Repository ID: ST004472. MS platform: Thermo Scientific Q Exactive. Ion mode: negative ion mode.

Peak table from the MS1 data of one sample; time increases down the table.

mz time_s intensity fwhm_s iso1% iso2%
822.980 852 2.0e5 5 - -
561.974 852 1.9e5 5 - -
203.033 852 1.1e5 9 - -
198.975 853 6.2e5 19 - -
447.062 853 5.1e5 13 - -
844.963 853 4.5e5 9 - -
658.975 853 3.6e5 8 - -
709.979 853 3.2e5 5 - -
545.973 853 2.6e5 5 - -
128.004 853 2.5e5 25 - -
592.028 853 2.0e5 7 - -
140.910 853 1.8e5 15 - -
392.995 853 1.2e5 4 - -
794.963 853 1.1e5 7 - -
280.978 854 8.1e5 32 - -
487.001 854 7.1e5 15 - -
614.986 854 6.4e5 11 - -
353.149 854 6.2e5 14 - -
696.989 854 5.9e5 9 - -
918.978 854 5.8e5 7 - -
622.991 854 5.6e5 6 - -
627.976 854 5.2e5 6 - -
762.959 854 4.2e5 8 - -
680.957 854 4.1e5 7 - -
616.496 854 3.9e5 4 - -
526.988 854 3.3e5 7 - -
635.962 854 3.2e5 5 - -
553.987 854 3.1e5 9 - -
977.020 854 3.0e5 25 - -
347.020 854 2.9e5 20 - -
586.974 854 2.8e5 9 - -
668.977 854 2.7e5 7 - -
750.979 854 2.6e5 8 - -
860.995 854 2.5e5 5 - -
602.975 854 2.3e5 3 - -
140.980 854 2.2e5 12 - -
512.985 854 2.0e5 4 - -
764.026 854 2.0e5 9 - -
364.978 854 1.8e5 7 - -
468.714 854 1.3e5 7 - -
